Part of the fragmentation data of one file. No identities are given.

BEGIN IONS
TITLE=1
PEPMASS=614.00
73.0000 100
147.0000 21
103.0000 20
319.0000 11
205.0000 11
74.0000 8
133.0000 8
217.0000 6
157.0000 6
129.0000 6
117.0000 6
89.0000 4
320.0000 4
148.0000 3
206.0000 2
END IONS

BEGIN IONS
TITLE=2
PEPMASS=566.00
73.0000 100
174.0000 92
86.0000 17
175.0000 17
74.0000 9
176.0000 7
100.0000 7
147.0000 7
355.0000 4
179.0000 3
133.0000 2
END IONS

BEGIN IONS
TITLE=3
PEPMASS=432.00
75.0000 100
73.0000 65
81.0000 43
79.0000 34
129.0000 28
95.0000 25
117.0000 23
80.0000 18
82.0000 18
77.0000 16
96.0000 16
93.0000 15
94.0000 12
91.0000 12
109.0000 11
121.0000 10
135.0000 9
83.0000 9
150.0000 9
107.0000 9
110.0000 8
131.0000 8
END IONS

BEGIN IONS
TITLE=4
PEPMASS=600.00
73.0000 100
147.0000 19
204.0000 10
74.0000 7
129.0000 7
211.0000 7
133.0000 6
217.0000 6
315.0000 5
299.0000 4
81.0000 3
191.0000 3
148.0000 3
227.0000 3
255.0000 3
117.0000 3
205.0000 2
305.0000 2
369.0000 2
243.0000 2
END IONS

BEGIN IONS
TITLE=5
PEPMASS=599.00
73.0000 100
204.0000 71
105.0000 71
147.0000 17
103.0000 17
223.0000 15
205.0000 13
217.0000 12
79.0000 10
129.0000 9
74.0000 8
117.0000 7
104.0000 6
77.0000 6
106.0000 5
189.0000 5
206.0000 5
133.0000 5
91.0000 4
218.0000 3
224.0000 3
101.0000 3
END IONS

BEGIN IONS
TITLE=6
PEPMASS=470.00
73.0000 100
204.0000 56
129.0000 20
147.0000 15
75.0000 14
205.0000 11
74.0000 9
130.0000 8
217.0000 7
117.0000 6
103.0000 5
101.0000 5
131.0000 5
191.0000 5
133.0000 5
206.0000 5
115.0000 4
143.0000 4
189.0000 3
148.0000 2
149.0000 2
289.0000 2
END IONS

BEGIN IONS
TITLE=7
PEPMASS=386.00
73.0000 100
218.0000 36
128.0000 30
103.0000 23
75.0000 15
147.0000 11
74.0000 10
100.0000 9
219.0000 8
133.0000 6
130.0000 5
131.0000 5
129.0000 4
102.0000 4
220.0000 3
72.0000 3
132.0000 3
101.0000 3
202.0000 3
104.0000 2
149.0000 2
148.0000 2
END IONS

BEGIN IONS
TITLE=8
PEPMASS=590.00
73.0000 100
204.0000 27
147.0000 26
103.0000 17
361.0000 15
217.0000 13
205.0000 11
129.0000 10
117.0000 9
160.0000 9
74.0000 9
75.0000 7
362.0000 6
133.0000 5
169.0000 5
89.0000 5
191.0000 5
148.0000 4
105.0000 3
206.0000 3
218.0000 3
149.0000 3
END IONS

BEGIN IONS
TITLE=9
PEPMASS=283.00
81.0000 100
95.0000 26
93.0000 20
121.0000 16
79.0000 12
136.0000 12
107.0000 11
137.0000 10
91.0000 10
109.0000 9
123.0000 9
82.0000 9
94.0000 8
135.0000 7
70.0000 7
149.0000 6
80.0000 5
105.0000 4
77.0000 4
92.0000 4
122.0000 3
119.0000 3
END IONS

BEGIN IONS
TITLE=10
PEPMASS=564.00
73.0000 100
147.0000 17
179.0000 11
129.0000 11
103.0000 11
75.0000 10
361.0000 9
74.0000 9
217.0000 8
169.0000 8
398.0000 7
117.0000 5
192.0000 4
243.0000 4
133.0000 3
362.0000 3
271.0000 3
399.0000 3
191.0000 3
148.0000 3
149.0000 3
131.0000 3
END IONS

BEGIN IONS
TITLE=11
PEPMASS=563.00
73.0000 100
147.0000 16
75.0000 10
103.0000 10
129.0000 10
179.0000 10
74.0000 9
361.0000 8
217.0000 8
169.0000 8
398.0000 6
192.0000 5
117.0000 4
243.0000 4
133.0000 3
362.0000 3
271.0000 3
191.0000 3
131.0000 3
148.0000 3
149.0000 3
399.0000 3
END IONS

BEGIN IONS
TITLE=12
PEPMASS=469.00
73.0000 100
117.0000 14
147.0000 13
249.0000 12
255.0000 12
345.0000 11
75.0000 10
74.0000 9
236.0000 6
191.0000 5
346.0000 4
133.0000 4
239.0000 4
145.0000 4
167.0000 3
148.0000 3
266.0000 3
256.0000 3
251.0000 3
219.0000 2
250.0000 2
257.0000 2
END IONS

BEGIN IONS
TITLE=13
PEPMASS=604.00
217.0000 100
147.0000 90
204.0000 82
191.0000 62
305.0000 60
129.0000 44
318.0000 43
143.0000 29
103.0000 28
375.0000 27
169.0000 26
319.0000 19
306.0000 19
230.0000 19
218.0000 17
205.0000 16
189.0000 12
376.0000 11
233.0000 10
148.0000 10
192.0000 10
320.0000 8
END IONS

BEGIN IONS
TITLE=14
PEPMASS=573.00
73.0000 100
249.0000 30
147.0000 12
255.0000 10
74.0000 8
75.0000 8
250.0000 6
145.0000 5
117.0000 4
266.0000 4
133.0000 3
219.0000 3
193.0000 3
251.0000 3
256.0000 3
257.0000 3
115.0000 2
191.0000 2
221.0000 2
239.0000 2
143.0000 2
149.0000 2
END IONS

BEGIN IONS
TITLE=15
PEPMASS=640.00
559.0000 100
560.0000 52
561.0000 34
558.0000 30
487.0000 24
107.0000 23
415.0000 16
95.0000 16
121.0000 13
562.0000 12
557.0000 12
368.0000 10
488.0000 10
120.0000 10
485.0000 9
486.0000 9
81.0000 8
458.0000 8
109.0000 8
416.0000 7
119.0000 7
529.0000 7
END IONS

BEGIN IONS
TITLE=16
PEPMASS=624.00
73.0000 100
204.0000 62
105.0000 39
129.0000 16
147.0000 14
205.0000 12
217.0000 9
74.0000 8
103.0000 7
206.0000 5
223.0000 5
101.0000 4
133.0000 4
189.0000 4
259.0000 4
106.0000 3
117.0000 3
148.0000 3
191.0000 3
218.0000 3
131.0000 3
143.0000 2
END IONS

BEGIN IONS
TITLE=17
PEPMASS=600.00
73.0000 100
83.0000 100
129.0000 66
75.0000 57
81.0000 55
91.0000 34
79.0000 32
105.0000 30
93.0000 28
95.0000 23
119.0000 22
107.0000 21
133.0000 20
97.0000 18
145.0000 17
159.0000 16
131.0000 15
77.0000 13
147.0000 12
143.0000 11
121.0000 11
109.0000 11
END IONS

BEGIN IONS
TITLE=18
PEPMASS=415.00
73.0000 100
147.0000 42
117.0000 28
205.0000 22
161.0000 10
89.0000 10
75.0000 10
103.0000 9
74.0000 9
133.0000 8
148.0000 7
206.0000 4
130.0000 4
100.0000 4
149.0000 4
101.0000 3
131.0000 3
118.0000 3
72.0000 2
119.0000 2
163.0000 2
105.0000 2
END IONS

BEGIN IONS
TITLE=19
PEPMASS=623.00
95.0000 100
81.0000 83
93.0000 81
105.0000 73
107.0000 72
91.0000 67
79.0000 67
109.0000 60
135.0000 54
121.0000 53
119.0000 46
133.0000 42
175.0000 38
147.0000 32
204.0000 30
149.0000 30
129.0000 28
131.0000 25
159.0000 24
134.0000 23
161.0000 23
83.0000 23
END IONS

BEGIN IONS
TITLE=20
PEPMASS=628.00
95.0000 100
81.0000 86
93.0000 85
107.0000 80
91.0000 76
105.0000 70
79.0000 65
75.0000 56
109.0000 56
121.0000 53
119.0000 52
135.0000 46
133.0000 37
83.0000 36
123.0000 27
145.0000 25
159.0000 24
77.0000 23
175.0000 22
122.0000 22
134.0000 22
161.0000 22
END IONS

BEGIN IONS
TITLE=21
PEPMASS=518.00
73.0000 100
103.0000 46
217.0000 19
147.0000 18
74.0000 9
75.0000 8
307.0000 7
133.0000 7
89.0000 6
117.0000 6
189.0000 6
129.0000 5
104.0000 4
160.0000 4
218.0000 4
105.0000 4
148.0000 3
131.0000 3
205.0000 3
100.0000 2
72.0000 2
308.0000 2
END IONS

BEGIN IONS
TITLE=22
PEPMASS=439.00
73.0000 100
103.0000 36
147.0000 13
357.0000 12
75.0000 11
74.0000 8
282.0000 7
358.0000 5
225.0000 5
104.0000 4
72.0000 3
100.0000 3
284.0000 3
131.0000 3
356.0000 2
148.0000 2
283.0000 2
359.0000 2
149.0000 2
END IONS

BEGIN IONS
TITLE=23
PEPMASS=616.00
73.0000 100
174.0000 54
75.0000 18
147.0000 13
86.0000 12
175.0000 10
74.0000 9
129.0000 7
100.0000 6
116.0000 5
72.0000 4
133.0000 4
176.0000 4
117.0000 3
103.0000 3
130.0000 3
217.0000 3
131.0000 3
128.0000 2
71.0000 2
101.0000 2
148.0000 2
END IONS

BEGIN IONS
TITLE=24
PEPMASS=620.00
174.0000 100
73.0000 65
86.0000 27
175.0000 18
100.0000 13
176.0000 7
130.0000 4
202.0000 4
204.0000 3
273.0000 3
102.0000 3
END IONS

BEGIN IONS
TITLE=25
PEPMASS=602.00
73.0000 100
204.0000 38
147.0000 30
103.0000 14
217.0000 12
205.0000 10
74.0000 9
191.0000 6
133.0000 6
117.0000 6
75.0000 6
129.0000 5
148.0000 5
206.0000 4
149.0000 3
218.0000 3
143.0000 3
293.0000 2
END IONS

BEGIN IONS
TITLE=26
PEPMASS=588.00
73.0000 100
204.0000 60
117.0000 35
147.0000 20
205.0000 11
217.0000 11
75.0000 10
103.0000 9
101.0000 9
74.0000 9
129.0000 7
191.0000 5
133.0000 5
116.0000 5
206.0000 5
143.0000 5
118.0000 3
351.0000 3
148.0000 3
218.0000 3
149.0000 3
233.0000 3
END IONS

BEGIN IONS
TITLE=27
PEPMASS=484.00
73.0000 100
147.0000 45
117.0000 29
205.0000 23
103.0000 14
89.0000 13
161.0000 12
75.0000 10
133.0000 9
74.0000 9
148.0000 8
130.0000 7
206.0000 5
100.0000 5
131.0000 3
149.0000 3
101.0000 3
129.0000 3
118.0000 2
END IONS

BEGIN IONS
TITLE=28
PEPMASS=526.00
174.0000 100
73.0000 90
86.0000 21
175.0000 18
100.0000 10
74.0000 8
176.0000 8
202.0000 4
290.0000 4
130.0000 3
117.0000 3
75.0000 3
204.0000 3
129.0000 2
247.0000 2
END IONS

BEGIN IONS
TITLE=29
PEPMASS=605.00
73.0000 100
204.0000 50
117.0000 40
147.0000 23
217.0000 14
129.0000 13
205.0000 12
103.0000 12
75.0000 10
361.0000 9
74.0000 8
131.0000 5
143.0000 5
133.0000 5
191.0000 5
219.0000 5
206.0000 5
101.0000 4
218.0000 4
169.0000 4
118.0000 4
148.0000 4
END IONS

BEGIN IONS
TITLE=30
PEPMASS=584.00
73.0000 100
204.0000 57
191.0000 51
129.0000 24
103.0000 23
147.0000 18
205.0000 14
217.0000 11
75.0000 10
192.0000 9
74.0000 9
189.0000 9
259.0000 6
206.0000 5
133.0000 5
193.0000 4
119.0000 3
131.0000 3
149.0000 3
157.0000 3
101.0000 3
117.0000 3
END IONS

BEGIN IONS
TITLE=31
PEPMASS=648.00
191.0000 100
204.0000 83
103.0000 33
73.0000 33
129.0000 31
205.0000 18
192.0000 17
75.0000 14
71.0000 14
259.0000 12
119.0000 9
193.0000 9
231.0000 8
147.0000 8
206.0000 6
74.0000 5
116.0000 5
101.0000 4
113.0000 3
149.0000 3
215.0000 3
97.0000 3
END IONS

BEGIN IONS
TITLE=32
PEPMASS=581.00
174.0000 100
73.0000 72
175.0000 18
86.0000 14
147.0000 8
176.0000 8
100.0000 7
74.0000 6
217.0000 6
103.0000 6
129.0000 6
218.0000 6
75.0000 4
117.0000 3
169.0000 2
END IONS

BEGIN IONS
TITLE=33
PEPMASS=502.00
174.0000 100
73.0000 59
175.0000 18
86.0000 13
147.0000 8
176.0000 8
129.0000 7
100.0000 6
103.0000 5
146.0000 5
74.0000 5
117.0000 4
217.0000 4
218.0000 3
75.0000 3
145.0000 3
130.0000 2
END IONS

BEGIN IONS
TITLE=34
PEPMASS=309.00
100.0000 100
115.0000 77
73.0000 58
128.0000 47
243.0000 33
116.0000 20
75.0000 13
72.0000 13
101.0000 10
74.0000 9
131.0000 8
244.0000 7
129.0000 6
158.0000 6
102.0000 5
147.0000 5
201.0000 4
142.0000 4
86.0000 3
117.0000 3
130.0000 3
245.0000 3
END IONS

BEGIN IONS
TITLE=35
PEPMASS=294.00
75.0000 100
117.0000 62
73.0000 30
129.0000 27
71.0000 23
229.0000 22
132.0000 15
131.0000 11
85.0000 10
70.0000 8
145.0000 7
76.0000 7
77.0000 6
118.0000 6
79.0000 6
95.0000 5
230.0000 4
143.0000 4
81.0000 4
82.0000 4
154.0000 4
78.0000 3
END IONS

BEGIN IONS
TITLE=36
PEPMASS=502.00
73.0000 100
217.0000 25
147.0000 19
103.0000 13
129.0000 10
75.0000 10
74.0000 8
133.0000 8
117.0000 7
169.0000 6
148.0000 6
89.0000 6
204.0000 6
361.0000 5
218.0000 5
189.0000 4
170.0000 4
131.0000 4
130.0000 4
219.0000 4
157.0000 3
149.0000 3
END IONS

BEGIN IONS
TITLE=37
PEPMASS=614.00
73.0000 100
217.0000 21
75.0000 15
103.0000 12
147.0000 11
74.0000 9
129.0000 7
117.0000 6
89.0000 6
133.0000 5
218.0000 4
189.0000 3
169.0000 3
148.0000 3
157.0000 3
219.0000 3
130.0000 2
361.0000 2
101.0000 2
END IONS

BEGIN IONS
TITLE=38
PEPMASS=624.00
73.0000 100
174.0000 68
103.0000 60
86.0000 44
147.0000 27
217.0000 27
117.0000 15
175.0000 12
89.0000 11
74.0000 11
205.0000 10
129.0000 9
102.0000 6
104.0000 6
204.0000 6
218.0000 5
133.0000 5
307.0000 5
241.0000 5
189.0000 4
130.0000 4
176.0000 4
END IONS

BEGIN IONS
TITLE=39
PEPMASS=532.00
73.0000 100
147.0000 23
204.0000 22
103.0000 18
361.0000 13
217.0000 13
129.0000 10
117.0000 9
205.0000 9
74.0000 8
160.0000 7
75.0000 7
133.0000 6
191.0000 6
169.0000 5
362.0000 5
89.0000 4
148.0000 4
218.0000 3
189.0000 3
149.0000 3
206.0000 3
END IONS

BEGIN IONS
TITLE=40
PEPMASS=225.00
174.0000 100
86.0000 22
175.0000 13
154.0000 8
100.0000 7
END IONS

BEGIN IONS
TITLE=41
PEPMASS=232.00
180.0000 100
78.0000 92
136.0000 74
106.0000 14
181.0000 11
152.0000 11
137.0000 8
108.0000 6
150.0000 6
182.0000 4
END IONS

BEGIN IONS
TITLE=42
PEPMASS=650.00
228.0000 100
77.0000 70
110.0000 61
75.0000 46
73.0000 42
134.0000 37
184.0000 30
147.0000 28
217.0000 25
143.0000 24
71.0000 19
79.0000 16
101.0000 16
136.0000 13
78.0000 12
145.0000 11
229.0000 11
85.0000 8
127.0000 8
99.0000 7
218.0000 7
88.0000 7
END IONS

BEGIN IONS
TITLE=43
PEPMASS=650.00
75.0000 100
117.0000 83
91.0000 38
129.0000 36
132.0000 28
257.0000 22
131.0000 14
73.0000 13
133.0000 13
145.0000 10
97.0000 10
77.0000 10
79.0000 9
76.0000 8
85.0000 8
71.0000 7
105.0000 7
118.0000 7
95.0000 7
211.0000 7
81.0000 7
78.0000 6
END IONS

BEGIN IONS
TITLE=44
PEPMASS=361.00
71.0000 100
179.0000 87
192.0000 70
85.0000 55
99.0000 20
177.0000 18
70.0000 15
113.0000 13
180.0000 12
75.0000 12
147.0000 10
310.0000 10
72.0000 8
77.0000 8
143.0000 7
127.0000 7
141.0000 6
193.0000 6
86.0000 5
140.0000 5
79.0000 5
155.0000 5
END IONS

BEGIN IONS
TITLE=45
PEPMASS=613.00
73.0000 100
147.0000 22
75.0000 19
117.0000 19
217.0000 11
103.0000 10
74.0000 9
129.0000 8
133.0000 8
84.0000 8
218.0000 7
89.0000 6
191.0000 5
204.0000 5
131.0000 4
149.0000 4
231.0000 4
101.0000 4
226.0000 4
189.0000 4
156.0000 3
148.0000 3
END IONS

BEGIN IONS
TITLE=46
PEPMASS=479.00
73.0000 100
147.0000 45
117.0000 27
205.0000 21
161.0000 10
75.0000 10
133.0000 9
89.0000 9
103.0000 9
74.0000 8
148.0000 7
130.0000 4
149.0000 4
206.0000 4
100.0000 4
101.0000 3
131.0000 3
118.0000 2
163.0000 2
129.0000 2
END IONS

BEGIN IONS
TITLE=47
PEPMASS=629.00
73.0000 100
147.0000 17
75.0000 13
117.0000 12
103.0000 10
217.0000 10
74.0000 9
84.0000 8
133.0000 7
204.0000 7
119.0000 6
129.0000 6
218.0000 4
226.0000 4
191.0000 4
131.0000 3
149.0000 3
189.0000 3
89.0000 3
148.0000 3
101.0000 3
156.0000 2
END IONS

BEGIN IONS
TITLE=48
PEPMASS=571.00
73.0000 100
84.0000 38
75.0000 15
129.0000 9
74.0000 9
147.0000 9
188.0000 6
103.0000 5
133.0000 3
217.0000 3
220.0000 3
189.0000 3
117.0000 3
130.0000 2
131.0000 2
END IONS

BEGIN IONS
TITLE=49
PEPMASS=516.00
73.0000 100
147.0000 28
205.0000 15
160.0000 13
319.0000 13
103.0000 12
129.0000 10
117.0000 9
74.0000 8
217.0000 8
157.0000 7
133.0000 7
75.0000 6
89.0000 5
148.0000 4
320.0000 4
105.0000 3
206.0000 3
131.0000 3
149.0000 3
189.0000 3
161.0000 2
END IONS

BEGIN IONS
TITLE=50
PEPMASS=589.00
179.0000 100
180.0000 22
75.0000 18
208.0000 9
91.0000 7
146.0000 6
219.0000 5
147.0000 5
181.0000 5
119.0000 4
90.0000 3
149.0000 3
310.0000 3
130.0000 3
165.0000 3
163.0000 3
74.0000 2
135.0000 2
76.0000 2
77.0000 2
118.0000 2
END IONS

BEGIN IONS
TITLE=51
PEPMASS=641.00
73.0000 100
200.0000 38
288.0000 31
147.0000 25
289.0000 10
74.0000 9
201.0000 8
172.0000 7
314.0000 7
112.0000 6
117.0000 6
100.0000 6
129.0000 6
131.0000 5
156.0000 5
290.0000 4
71.0000 4
93.0000 3
114.0000 3
155.0000 3
148.0000 3
85.0000 3
END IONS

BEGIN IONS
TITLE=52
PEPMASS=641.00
73.0000 100
219.0000 85
75.0000 32
71.0000 26
396.0000 17
217.0000 16
191.0000 15
220.0000 15
82.0000 14
85.0000 12
131.0000 11
83.0000 11
95.0000 10
113.0000 10
117.0000 8
74.0000 8
397.0000 8
116.0000 7
249.0000 7
129.0000 5
381.0000 5
99.0000 5
END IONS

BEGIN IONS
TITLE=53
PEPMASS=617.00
73.0000 100
174.0000 93
86.0000 27
175.0000 15
74.0000 13
100.0000 13
176.0000 7
179.0000 6
133.0000 4
130.0000 3
180.0000 3
87.0000 3
368.0000 3
101.0000 2
209.0000 2
END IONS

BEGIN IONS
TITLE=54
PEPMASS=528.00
174.0000 100
86.0000 18
175.0000 18
100.0000 9
176.0000 8
297.0000 4
209.0000 2
END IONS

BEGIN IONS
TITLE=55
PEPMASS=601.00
73.0000 100
229.0000 32
147.0000 24
228.0000 15
74.0000 8
230.0000 7
331.0000 5
148.0000 4
75.0000 4
133.0000 3
231.0000 3
131.0000 2
149.0000 2
156.0000 2
END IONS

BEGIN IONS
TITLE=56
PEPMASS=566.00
73.0000 100
179.0000 41
147.0000 23
115.0000 11
75.0000 9
74.0000 9
180.0000 7
438.0000 4
149.0000 4
133.0000 4
148.0000 4
131.0000 2
259.0000 2
439.0000 2
205.0000 2
END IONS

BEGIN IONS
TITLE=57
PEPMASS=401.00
73.0000 100
147.0000 42
75.0000 23
247.0000 21
115.0000 13
74.0000 9
133.0000 7
149.0000 7
148.0000 7
85.0000 6
117.0000 5
259.0000 5
248.0000 5
203.0000 4
231.0000 4
163.0000 4
131.0000 3
72.0000 3
185.0000 3
189.0000 2
233.0000 2
321.0000 2
END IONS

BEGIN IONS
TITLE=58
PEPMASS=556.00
73.0000 100
147.0000 17
290.0000 11
133.0000 10
74.0000 9
103.0000 8
75.0000 6
117.0000 6
217.0000 5
205.0000 4
89.0000 4
291.0000 3
129.0000 3
148.0000 3
204.0000 3
319.0000 3
END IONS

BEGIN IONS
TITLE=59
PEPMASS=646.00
73.0000 100
204.0000 63
147.0000 30
205.0000 19
117.0000 15
217.0000 13
103.0000 12
129.0000 11
74.0000 9
321.0000 8
101.0000 7
75.0000 6
206.0000 6
133.0000 6
191.0000 6
148.0000 5
116.0000 4
131.0000 3
218.0000 3
149.0000 3
322.0000 3
189.0000 3
END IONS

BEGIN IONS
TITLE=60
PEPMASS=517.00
73.0000 100
147.0000 30
217.0000 27
361.0000 17
129.0000 17
284.0000 16
169.0000 14
103.0000 10
74.0000 9
75.0000 8
218.0000 7
243.0000 6
271.0000 6
133.0000 6
212.0000 6
362.0000 6
182.0000 6
191.0000 5
117.0000 5
148.0000 4
285.0000 4
204.0000 4
END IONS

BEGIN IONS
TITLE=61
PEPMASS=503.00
73.0000 100
204.0000 29
147.0000 26
103.0000 22
129.0000 13
217.0000 13
361.0000 11
133.0000 9
74.0000 8
160.0000 8
117.0000 6
205.0000 6
191.0000 6
101.0000 4
148.0000 4
161.0000 4
362.0000 4
89.0000 4
169.0000 3
218.0000 3
131.0000 3
149.0000 3
END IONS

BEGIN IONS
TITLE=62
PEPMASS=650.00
73.0000 100
361.0000 26
204.0000 24
217.0000 20
103.0000 20
129.0000 19
75.0000 18
191.0000 14
147.0000 13
169.0000 13
74.0000 11
362.0000 10
117.0000 9
133.0000 9
135.0000 6
71.0000 6
91.0000 6
271.0000 6
205.0000 6
218.0000 5
81.0000 5
149.0000 5
END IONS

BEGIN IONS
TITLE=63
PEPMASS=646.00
73.0000 100
204.0000 40
361.0000 33
217.0000 29
129.0000 25
103.0000 24
147.0000 22
169.0000 19
362.0000 13
191.0000 12
75.0000 11
205.0000 11
271.0000 10
74.0000 9
133.0000 8
243.0000 7
218.0000 7
81.0000 6
135.0000 6
117.0000 6
363.0000 6
95.0000 5
END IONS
